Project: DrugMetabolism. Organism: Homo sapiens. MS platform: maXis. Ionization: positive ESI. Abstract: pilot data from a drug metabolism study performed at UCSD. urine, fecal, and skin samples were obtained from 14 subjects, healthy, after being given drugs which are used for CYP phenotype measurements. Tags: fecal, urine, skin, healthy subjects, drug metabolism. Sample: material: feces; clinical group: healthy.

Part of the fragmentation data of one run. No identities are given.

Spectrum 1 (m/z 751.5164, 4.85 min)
strong (>30%): 751.518
weak (<5%): 748.571

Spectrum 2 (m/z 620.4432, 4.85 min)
strong (>30%): 620.443
weak (<5%): 540.004 558.012

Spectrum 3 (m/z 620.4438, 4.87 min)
strong (>30%): 620.443
weak (<5%): 540.009

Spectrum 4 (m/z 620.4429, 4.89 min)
strong (>30%): 620.443
medium (5-30%): 321.240 322.245
weak (<5%): 540.007 558.013

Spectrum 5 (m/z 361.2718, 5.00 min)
strong (>30%): 361.270
medium (5-30%): 359.246 299.841 359.329 135.117 178.898 207.211 163.070 231.143 203.170 80.933 267.125 299.068 277.063 341.284 358.289

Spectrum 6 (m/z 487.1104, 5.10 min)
strong (>30%): 485.359 485.115 469.332 487.109
medium (5-30%): 470.334 484.342 442.335 485.276 219.047 267.121 369.247 268.230 189.113 473.356 423.786 404.235 174.018 439.331 451.346 286.214 468.907 212.157

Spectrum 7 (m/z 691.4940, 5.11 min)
strong (>30%): 691.495
medium (5-30%): 689.468 689.338 515.332 123.112 545.678 365.129 335.200 379.292 482.267 325.275 155.142 551.165 630.570 671.854 688.552 347.267 128.075 363.187 655.435 249.112 372.254

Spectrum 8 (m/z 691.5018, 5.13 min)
strong (>30%): 691.499
medium (5-30%): 689.409 689.482 688.445 631.420 634.453 231.057 250.126 367.111 525.242 688.905 179.067
weak (<5%): 133.098 194.999 229.085 365.314 621.144 422.703 610.063 377.262 631.315 301.157

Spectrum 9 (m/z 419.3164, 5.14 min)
strong (>30%): 165.087
medium (5-30%): 166.094 417.298 95.046 251.203 183.037 199.145 417.332 133.083 372.318 389.081 399.283 226.954 259.238 263.152 364.312 400.292 401.304 255.178 175.071 373.221 385.194

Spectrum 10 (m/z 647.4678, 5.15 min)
strong (>30%): 647.468 337.105
medium (5-30%): 644.591 410.352 645.435 527.388 338.110
weak (<5%): 399.076 486.340 421.344 523.316 558.435 395.355 612.462 126.014 149.060 306.897 492.267 627.469 644.326 163.140 186.125

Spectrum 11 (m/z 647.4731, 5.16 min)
strong (>30%): 647.474 337.105
medium (5-30%): 645.375 338.107 644.443 645.453
weak (<5%): 427.338 540.298 315.010 315.125 335.129 505.296 285.183 333.203 351.081 609.358 439.352 457.371 480.285 130.057 340.293 355.230

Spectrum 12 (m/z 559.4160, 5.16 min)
strong (>30%): 559.415
medium (5-30%): 557.377 119.083 556.429 380.145 539.628 149.057
weak (<5%): 422.276 482.285 549.534 134.085 526.262 546.421 378.333 287.144 523.340 557.196 516.070 171.114 284.274 555.252 343.229

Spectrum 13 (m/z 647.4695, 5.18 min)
strong (>30%): 647.469 337.102
medium (5-30%): 645.376 515.247 645.452 629.381
weak (<5%): 350.203 338.110 139.059 419.245 645.910 315.007 537.287 630.363 363.263 422.063 337.148 420.260 489.307 547.363 644.482 268.103

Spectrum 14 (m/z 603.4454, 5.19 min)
strong (>30%): 603.441
medium (5-30%): 601.361 365.133 599.401
weak (<5%): 338.211 180.113 217.020 584.422 145.093 109.091 367.112 579.564 348.221 455.349 565.374 601.016 271.143 276.185 401.175 545.025 157.097 450.303

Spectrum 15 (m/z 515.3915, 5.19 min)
strong (>30%): 515.387
medium (5-30%): 513.350 121.100 498.305
weak (<5%): 387.265 100.941 142.121 209.041 113.057 136.039 512.343 455.355 194.971 229.066 293.264 139.040 281.107 401.268 245.145 299.251 419.188 459.363

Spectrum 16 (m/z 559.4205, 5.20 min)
strong (>30%): 559.415
medium (5-30%): 557.372
weak (<5%): 133.098 217.089 557.459 248.089 539.337 147.082 159.097 160.976 511.278 116.064 135.115 223.199 466.104 510.365 279.159 337.237 379.275 445.329 245.154 444.228

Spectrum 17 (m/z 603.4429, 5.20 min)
strong (>30%): 603.441
medium (5-30%): 601.403 567.225 365.132 395.673 307.222 461.353
weak (<5%): 403.201 557.363 600.564 261.128 277.186 480.280 540.440 234.174 489.395 539.307 583.362 543.445 600.421 483.251 601.868

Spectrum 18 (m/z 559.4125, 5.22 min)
strong (>30%): 559.419
medium (5-30%): 556.521 557.395 557.437 557.303 337.235 557.522 89.052
weak (<5%): 382.742 449.890 99.076 245.135 364.166 211.143 264.147 301.251 349.279 333.317 281.213 556.394 503.136 535.082

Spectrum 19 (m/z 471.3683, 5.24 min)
strong (>30%): 471.367
medium (5-30%): 437.346 455.342 469.353 173.106 247.209 412.308
weak (<5%): 87.039 125.146 221.150 317.171 178.109 427.118 219.138 390.127 301.886 450.360 453.346 469.287 293.166 438.340 355.253

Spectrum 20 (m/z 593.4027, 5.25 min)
strong (>30%): 411.360 593.401 412.366
medium (5-30%): 591.405
weak (<5%): 590.446 429.393 413.360 413.332 316.240 317.243 278.141 383.268 463.022 208.164 293.217 412.287 125.100 335.224 590.409 171.122 203.139 411.299

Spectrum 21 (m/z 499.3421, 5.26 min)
strong (>30%): 499.344
medium (5-30%): 497.367 441.214 497.312 496.412 297.081 195.092 313.216 497.270 111.071
weak (<5%): 458.337 461.298 249.226 394.198 412.289 368.320 173.078 297.288 337.098 337.693 482.297 81.066

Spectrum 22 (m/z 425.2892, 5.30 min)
strong (>30%): 425.286
weak (<5%): 165.088 423.197 411.328 233.148 203.053 407.741 325.225 365.138 285.182 406.340 285.256 302.192 195.153 265.249 289.211 345.108 314.215 254.065 256.147 139.143 175.153

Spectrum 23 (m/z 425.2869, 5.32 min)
strong (>30%): 425.288
medium (5-30%): 204.182 365.134 153.122 225.128
weak (<5%): 415.289 423.378 260.176 125.125 267.990 423.314 215.179 397.301 199.168 300.159 355.261 390.427 184.132 234.895 381.315 382.123

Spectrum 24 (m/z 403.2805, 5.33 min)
strong (>30%): 403.285
medium (5-30%): 171.137 401.341 109.062 401.290 166.092 97.060 238.934 237.226 163.960 358.331 123.114 163.071 201.157 119.956 165.088 262.977 254.766 282.019 341.210 388.185 401.210

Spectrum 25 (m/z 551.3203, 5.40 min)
strong (>30%): 551.320
medium (5-30%): 549.297 298.348 477.245 549.439 452.285 549.419 135.072 251.115 549.192 440.338 335.330 208.889 349.199 418.156
weak (<5%): 239.182 350.988 371.142 548.407 282.031 366.134 460.389

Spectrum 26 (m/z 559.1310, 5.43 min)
strong (>30%): 559.131
medium (5-30%): 225.058 223.063 556.455
weak (<5%): 371.099 557.409 557.447 299.078 186.123 267.160 375.066 499.193 447.413 298.140 249.150 556.414 207.169 358.076 266.911 207.131 557.373 124.047

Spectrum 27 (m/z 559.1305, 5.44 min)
strong (>30%): 559.129
medium (5-30%): 557.400 357.070 373.100 337.242 356.072 224.062 281.131
weak (<5%): 301.060 557.326 286.011 355.084 372.098 358.081 515.369 556.843 299.083 347.234 371.112 283.186 289.182 501.345

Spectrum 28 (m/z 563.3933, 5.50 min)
strong (>30%): 207.134 561.413 267.155
medium (5-30%): 298.142 208.139 265.250 207.096 283.269 249.143 281.170 529.494 165.086 111.113 337.229 266.146 282.282 227.125 266.256 457.119 235.156 561.486 113.121

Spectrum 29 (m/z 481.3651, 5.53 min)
strong (>30%): 481.364
medium (5-30%): 479.346 478.361 439.324 186.068 319.264 165.135
weak (<5%): 337.115 445.326 121.101 477.067 438.088 338.113 351.173 397.395 187.037 472.103 127.143 209.038 375.027 462.409 91.063

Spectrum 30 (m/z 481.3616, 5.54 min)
strong (>30%): 481.360
medium (5-30%): 478.329 208.005 479.323 465.345 461.430 193.117 409.221 449.035 189.110 478.360 193.887 403.036 419.334 143.101 339.993 401.144 439.286 451.063 193.966 277.171 307.119

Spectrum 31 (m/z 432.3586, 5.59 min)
strong (>30%): 414.349 415.353 151.070
medium (5-30%): 164.077 150.066 198.998 409.286 191.084 192.102 173.075 179.979 237.102 275.113 432.358 257.193 429.377 416.349 297.116 389.225 210.993 279.846 281.113

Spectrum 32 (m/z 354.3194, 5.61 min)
strong (>30%): 331.306 354.317 332.310 313.293
medium (5-30%): 131.085 76.998 79.019 169.157 278.865 148.098 313.264 315.195 346.173 95.010 189.006 289.269 97.040 169.137 352.735 97.093 125.129 132.090

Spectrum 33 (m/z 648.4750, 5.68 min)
strong (>30%): 337.102
medium (5-30%): 175.128 338.107 117.087 137.104 101.089 204.148 335.194 115.072 631.459 316.203 646.451 418.059
weak (<5%): 201.164 233.173 277.219 496.660 237.220 477.800 515.760 406.362 413.349

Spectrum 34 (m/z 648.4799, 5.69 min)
strong (>30%): 337.105
medium (5-30%): 338.108 233.172 277.217 108.080 175.130 117.089 262.210 157.129 115.074 153.050 353.219 295.227 351.223 320.183 336.213 459.316 135.127 340.269 162.994 166.128 270.083

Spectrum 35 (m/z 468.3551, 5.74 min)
strong (>30%): 468.359
medium (5-30%): 305.285 466.355 187.087 313.930 465.348 408.008 290.182 409.410 466.227
weak (<5%): 237.116 304.814 442.128 138.095 186.070 363.285 349.241 413.215 431.382 166.936 289.944 329.039

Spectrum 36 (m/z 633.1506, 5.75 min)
strong (>30%): 633.150
medium (5-30%): 357.068 373.093 356.078 355.067
weak (<5%): 225.067 287.007 301.062 227.039 447.126 371.100 631.468 372.103 282.056 300.064 313.212 349.264 281.047 301.732 446.123 226.047 359.033

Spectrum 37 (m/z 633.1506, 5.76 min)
strong (>30%): 633.151
medium (5-30%): 357.069 223.055 447.119 301.061 631.419 374.099 371.105 167.056 355.067 297.097 373.093 631.489 449.119 359.065 362.024 629.394 372.099 299.052 431.091 537.028 201.041

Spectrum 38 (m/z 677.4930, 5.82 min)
strong (>30%): 365.136 337.102
medium (5-30%): 366.142 677.484 117.085 674.689 195.159 675.501 674.532 151.017 108.081 509.055 188.098 675.567 597.401 145.115 204.151 233.172 617.300 246.891 541.295 181.122

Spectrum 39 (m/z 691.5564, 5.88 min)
strong (>30%): 355.263 356.268
medium (5-30%): 373.273 283.262 374.276 357.281 525.408 689.456 225.172 392.275 175.134 377.282 637.532 355.318 675.196 375.204 688.493 286.004 337.078 153.999 261.182 83.078

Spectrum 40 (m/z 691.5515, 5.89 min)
strong (>30%): 355.261 356.266
medium (5-30%): 373.274 137.103 284.265 209.011 555.427 145.094 374.274 259.164 337.106 190.901 281.203 237.226 407.076 658.009 197.099 356.317 525.361 427.026 464.289 670.573

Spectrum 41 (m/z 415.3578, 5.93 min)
strong (>30%): 415.354
medium (5-30%): 413.263 397.346 302.943 355.302 211.166 289.206 173.031 413.173 147.101 184.070 339.305 402.482 412.983
weak (<5%): 152.082 201.866 391.196 175.111 219.135 254.199 253.185 295.239

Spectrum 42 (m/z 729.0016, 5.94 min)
strong (>30%): 729.003
medium (5-30%): 727.484 414.303 725.568 337.106 685.440 537.429 725.523 260.172 652.121 685.331 355.261 477.273 244.162 717.495 726.492 687.488 704.989 685.052 273.133 177.002 234.078

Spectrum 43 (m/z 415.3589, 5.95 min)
strong (>30%): 415.361
medium (5-30%): 413.264 413.321 357.865 332.210 197.138 160.081 152.076 161.124 179.176 350.031 229.159 397.332 160.117 215.888
weak (<5%): 265.132 243.178 354.759 377.317 393.351 413.383 256.213

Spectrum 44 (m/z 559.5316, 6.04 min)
strong (>30%): 557.456 381.202 541.492
medium (5-30%): 121.081 231.006 511.425 543.446 378.220 498.745 297.238 337.106 85.060 175.034 415.214 493.736 209.156 303.990 308.813 556.345 410.494 517.015 443.212

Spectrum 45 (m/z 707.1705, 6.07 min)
strong (>30%): 707.168
medium (5-30%): 371.103 365.135 446.120 299.061 432.086 372.101 447.122 356.066
weak (<5%): 223.065 224.063 373.102 225.056 430.087 445.118 357.075 360.035 374.115 355.074 373.060 431.078 286.010

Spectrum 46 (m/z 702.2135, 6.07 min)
strong (>30%): 371.102 355.072 429.088 445.117 223.065 372.100
medium (5-30%): 297.084 356.069 359.024 446.123 299.065 225.039 447.114 285.006 373.096 431.098 365.134 430.092 239.093 358.074 167.054 267.999

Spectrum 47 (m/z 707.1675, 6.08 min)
strong (>30%): 707.169
medium (5-30%): 373.099 365.137 357.070 372.102 371.098 223.060 361.029
weak (<5%): 431.077 430.089 359.023 225.066 355.072 207.034 447.126 432.093 690.725 286.008 374.107 225.041 224.066 287.001

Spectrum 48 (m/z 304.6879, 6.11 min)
strong (>30%): 280.898 171.974 252.904 141.978 142.045 227.905 294.181 134.067
medium (5-30%): 115.072 166.048 272.127 118.960 193.877 124.071 264.885 282.885 297.895 91.049 293.177 282.907 192.965 235.894

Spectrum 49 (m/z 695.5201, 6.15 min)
strong (>30%): 695.527
medium (5-30%): 628.576
weak (<5%): 693.518 275.730 639.548 666.036 415.039 468.289 622.478 373.265 465.384 575.265 687.357 337.106 424.803 546.827 609.899 280.905 445.271 692.623 148.074 344.146

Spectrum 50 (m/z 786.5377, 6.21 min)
strong (>30%): 786.541
medium (5-30%): 784.209 337.095 273.185 381.812 784.062 244.161 295.021 427.308 117.079 137.104 197.776 680.047 365.135 81.064 335.859 360.248 469.893 784.383 193.143 565.663
weak (<5%): 413.272

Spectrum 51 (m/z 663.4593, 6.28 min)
strong (>30%): 663.461 607.393
medium (5-30%): 137.106 551.320 495.265 117.087 608.388 439.199 291.215 337.110 101.092 355.260 344.965 496.272 264.279 327.077 275.227 661.427 551.010 554.367 87.041 108.088

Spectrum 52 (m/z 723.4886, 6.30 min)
strong (>30%): 663.453 607.391 551.327 664.457
medium (5-30%): 685.439 608.400 495.275 552.328 665.463 439.200 686.437 496.264 215.148 504.154
weak (<5%): 275.020 335.178 509.304 380.146 612.023 175.126 518.333 99.078

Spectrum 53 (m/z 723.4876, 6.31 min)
strong (>30%): 663.452 685.436 664.456 607.389
medium (5-30%): 495.266 608.393 551.328 665.461 552.333 439.207 686.435 609.396 496.261
weak (<5%): 383.147 440.210 311.129 327.078 664.508 384.160 441.204 666.469 573.276

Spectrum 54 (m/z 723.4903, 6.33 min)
strong (>30%): 663.453 664.459 551.331 607.393 685.436
medium (5-30%): 608.400 495.267 665.465 552.331 439.203 686.449 383.143 327.079 553.332
weak (<5%): 496.264 609.392 440.214 607.333 603.444 519.352 687.457 721.820

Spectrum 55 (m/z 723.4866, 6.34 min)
strong (>30%): 663.453 664.458
medium (5-30%): 607.395 551.330 685.437 608.396 495.267 665.467 439.203 552.333 686.443 496.264
weak (<5%): 609.403 383.140

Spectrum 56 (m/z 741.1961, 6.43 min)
strong (>30%): 299.062 503.109 359.029
medium (5-30%): 239.094 429.092 504.104 355.072 300.063 301.058 415.035 505.106 281.051 416.040 430.096 225.040 431.095 149.040 356.070 357.077 167.054 360.027 285.007

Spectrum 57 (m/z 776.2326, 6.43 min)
strong (>30%): 371.100 355.072 299.063 223.061
medium (5-30%): 445.117 372.103 429.090 356.066 285.010 357.066 446.120 300.064 298.084 360.029 447.119 504.108 430.092 297.078 503.110 359.023 373.096 519.131

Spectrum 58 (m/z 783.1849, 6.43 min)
strong (>30%): 781.186 783.185
medium (5-30%): 373.093 374.095 371.101 375.085 551.322 204.143 357.071 663.454 355.078
weak (<5%): 356.072 358.067 124.084 273.097 431.090 231.000 281.068 609.444 195.087 243.162 302.064

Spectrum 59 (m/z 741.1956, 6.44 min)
strong (>30%): 299.063 503.105 504.109 359.029 415.041 429.087
medium (5-30%): 300.058 225.042 505.109 239.095 355.070 301.057 167.051 431.089 281.051 430.087 356.073 416.045 149.039 360.032 357.073 417.033

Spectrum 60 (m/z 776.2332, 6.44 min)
strong (>30%): 371.100 355.070 299.061
medium (5-30%): 373.107 503.103 445.125 359.033 446.117 429.089 372.105 223.071 356.065 431.089 225.042 297.091 519.140 447.114 266.997 415.040 504.110 373.074 301.059
